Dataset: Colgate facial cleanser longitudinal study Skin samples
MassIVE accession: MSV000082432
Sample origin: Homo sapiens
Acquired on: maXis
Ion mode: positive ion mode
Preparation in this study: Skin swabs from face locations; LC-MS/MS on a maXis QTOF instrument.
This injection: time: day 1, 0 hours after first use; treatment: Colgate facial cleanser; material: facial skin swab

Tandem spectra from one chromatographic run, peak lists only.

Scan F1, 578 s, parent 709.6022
#  Product m/z  rel. int. (%)
1  115.1118  3.4
2  239.2378  2.4
3  241.2154  2.8
4  256.2363  2.2
5  273.2537  2.2
6  283.2612  5.5
7  284.2644  2.9
8  288.2484  2.3
9  298.2716  2.3
10  300.7335  2.3
11  440.4128  2.9
12  664.0699  2.6
13  692.6460  3.5
14  705.6337  2.2
15  706.6553  4.9
16  707.5488  4.3
17  707.6646  2.5
18  709.5938  100.0

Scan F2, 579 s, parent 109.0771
#  Product m/z  rel. int. (%)
1  108.0570  22.1
2  109.0756  100.0

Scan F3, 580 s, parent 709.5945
#  Product m/z  rel. int. (%)
1  87.0412  2.1
2  116.1142  2.7
3  233.1722  2.6
4  241.2297  2.6
5  245.1664  2.1
6  255.2320  6.4
7  267.2841  2.3
8  283.2650  2.9
9  285.2809  2.6
10  291.2234  4.5
11  309.3023  2.2
12  347.2964  2.8
13  430.2958  2.3
14  692.6724  3.0
15  707.5443  5.6
16  707.5804  3.2
17  707.6823  2.1
18  709.6001  100.0

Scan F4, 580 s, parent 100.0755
#  Product m/z  rel. int. (%)
1  84.3477  3.0
2  100.0774  100.0

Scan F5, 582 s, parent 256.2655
#  Product m/z  rel. int. (%)
1  137.0956  17.0
2  142.1647  5.4
3  179.1037  14.1
4  197.1580  4.6
5  211.1704  12.4
6  237.1572  13.2
7  254.2461  8.6
8  256.2639  100.0

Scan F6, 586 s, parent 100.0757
#  Product m/z  rel. int. (%)
1  98.2352  3.3
2  100.0763  100.0

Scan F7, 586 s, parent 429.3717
#  Product m/z  rel. int. (%)
1  155.1095  14.7
2  165.0948  40.7
3  166.0936  12.5
4  178.0973  12.8
5  181.0814  10.4
6  191.1076  12.0
7  206.1202  11.8
8  225.1614  15.9
9  256.1243  16.6
10  325.1700  16.9
11  335.3307  10.4
12  351.2043  10.1
13  351.3145  10.4
14  353.1968  15.7
15  382.3383  12.8
16  387.3102  16.4
17  427.3108  35.9
18  429.3768  100.0

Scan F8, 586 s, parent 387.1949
#  Product m/z  rel. int. (%)
1  167.0550  21.3
2  170.0942  7.8
3  173.1342  10.8
4  181.1144  22.0
5  197.0687  20.2
6  198.9733  6.7
7  207.1371  14.6
8  216.1230  14.9
9  287.1355  13.1
10  309.2075  14.9
11  329.1928  19.0
12  332.3368  7.5
13  385.1757  15.7
14  385.2929  21.3
15  387.1997  100.0

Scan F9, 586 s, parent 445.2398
#  Product m/z  rel. int. (%)
1  99.0404  15.3
2  111.0837  16.4
3  114.0901  22.2
4  183.1424  17.0
5  183.2096  13.7
6  231.2084  15.1
7  261.2203  8.2
8  293.1529  7.4
9  367.2141  11.8
10  399.2144  7.9
11  417.3929  6.8
12  429.0894  13.1
13  430.0997  10.4
14  438.0945  9.3
15  443.2313  13.1
16  443.3017  17.3
17  443.3305  26.9
18  445.2402  100.0

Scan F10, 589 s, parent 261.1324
#  Product m/z  rel. int. (%)
1  106.0923  26.2
2  184.0963  25.8
3  261.1330  100.0

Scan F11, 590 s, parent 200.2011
#  Product m/z  rel. int. (%)
1  93.0699  24.0
2  97.0625  12.6
3  116.1059  17.2
4  155.1103  20.0
5  158.0774  4.3
6  200.2026  100.0

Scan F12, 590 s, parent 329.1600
#  Product m/z  rel. int. (%)
1  167.1046  41.4
2  183.0600  46.7
3  189.1314  23.8
4  232.7737  9.5
5  268.9977  30.5
6  269.2256  18.6
7  271.1506  23.3
8  311.1846  21.4
9  311.2265  10.5
10  327.3859  10.5
11  329.1560  100.0

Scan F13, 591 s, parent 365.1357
#  Product m/z  rel. int. (%)
1  85.0625  29.2
2  115.0751  20.6
3  116.0495  25.8
4  117.0888  21.5
5  141.0948  34.8
6  181.0845  20.2
7  265.1516  29.2
8  304.1814  5.2
9  334.2968  14.2
10  363.1556  33.1
11  365.1390  100.0

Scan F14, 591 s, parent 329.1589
#  Product m/z  rel. int. (%)
1  123.0769  49.0
2  169.0967  21.3
3  178.8573  84.0
4  181.0032  52.1
5  185.1505  92.6
6  215.1014  42.6
7  241.9774  46.8
8  263.1539  59.6
9  263.1963  44.7
10  265.1718  56.4
11  269.2479  30.9
12  270.2754  100.0
13  281.9010  25.5

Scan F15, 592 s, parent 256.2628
#  Product m/z  rel. int. (%)
1  95.0874  17.1
2  123.0817  17.1
3  150.1301  30.9
4  179.1433  19.8
5  201.2259  6.7
6  215.0389  6.4
7  219.2116  20.5
8  237.1867  20.1
9  256.2657  100.0

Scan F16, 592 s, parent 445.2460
#  Product m/z  rel. int. (%)
1  75.0467  24.4
2  189.1420  10.5
3  202.1095  21.6
4  212.2175  22.5
5  223.0041  12.1
6  263.2431  20.3
7  310.9920  15.9
8  327.1622  14.6
9  333.2522  11.1
10  342.1915  12.4
11  385.2410  14.3
12  387.2378  15.6
13  399.2706  9.8
14  427.3008  15.6
15  443.2290  32.7
16  443.2957  14.3
17  443.3454  24.8
18  445.2412  100.0

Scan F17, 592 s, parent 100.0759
#  Product m/z  rel. int. (%)
1  100.0762  100.0
2  100.1121  22.0

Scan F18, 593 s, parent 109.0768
#  Product m/z  rel. int. (%)
1  98.9562  19.4
2  109.0772  100.0

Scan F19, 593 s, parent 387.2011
#  Product m/z  rel. int. (%)
1  179.1073  15.5
2  195.0606  14.5
3  197.1280  8.4
4  218.0883  15.0
5  224.0665  19.2
6  225.0479  15.8
7  260.9183  5.3
8  271.0036  18.2
9  327.1485  17.4
10  329.1591  17.6
11  341.1956  16.1
12  385.2131  18.7
13  385.2577  35.3
14  385.2946  13.2
15  387.1998  100.0

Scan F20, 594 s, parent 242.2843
#  Product m/z  rel. int. (%)
1  95.0892  22.9
2  99.0408  11.0
3  200.2032  11.0
4  218.9825  9.1
5  220.8586  5.5
6  242.2882  100.0

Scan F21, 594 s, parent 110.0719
#  Product m/z  rel. int. (%)
1  100.9496  34.0
2  110.0713  100.0

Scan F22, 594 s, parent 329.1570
#  Product m/z  rel. int. (%)
1  98.9802  20.4
2  169.0803  23.4
3  176.9827  20.4
4  183.0670  24.7
5  183.2161  19.6
6  209.1543  29.4
7  211.0850  7.7
8  213.1149  11.5
9  253.2107  27.7
10  255.1123  14.5
11  269.1684  27.2
12  271.1541  21.3
13  281.9053  14.5
14  327.0639  20.8
15  327.1556  30.2
16  327.2587  27.2
17  327.2908  28.1
18  329.1616  100.0

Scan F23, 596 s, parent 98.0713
#  Product m/z  rel. int. (%)
1  97.0755  56.7
2  98.0707  100.0
3  98.1382  7.0
4  98.1915  3.7
5  98.3818  6.8

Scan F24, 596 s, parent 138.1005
#  Product m/z  rel. int. (%)
1  126.9676  4.1
2  138.1022  100.0

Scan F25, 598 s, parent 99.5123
#  Product m/z  rel. int. (%)
1  81.9357  23.5
2  81.9494  34.4
3  88.0028  100.0
4  97.0110  93.6

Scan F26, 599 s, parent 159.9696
#  Product m/z  rel. int. (%)
1  84.9558  11.0
2  96.9695  12.7
3  97.9690  22.4
4  113.9621  18.9
5  115.9780  19.9
6  117.9644  12.0
7  124.9619  4.5
8  128.9419  7.5
9  131.9734  48.0
10  133.9805  12.0
11  136.1216  3.7
12  141.9594  9.4
13  142.9599  8.2
14  149.9846  5.0
15  159.9679  100.0

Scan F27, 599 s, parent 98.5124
#  Product m/z  rel. int. (%)
1  77.9988  10.7
2  87.0041  100.0
3  88.0073  16.1
4  90.9426  16.3
5  92.9491  6.2
6  93.0027  3.9
7  96.0095  59.4
8  97.0085  39.2

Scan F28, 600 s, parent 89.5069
#  Product m/z  rel. int. (%)
1  77.9976  17.3
2  86.0056  3.6
3  87.0042  100.0
4  88.0038  8.5
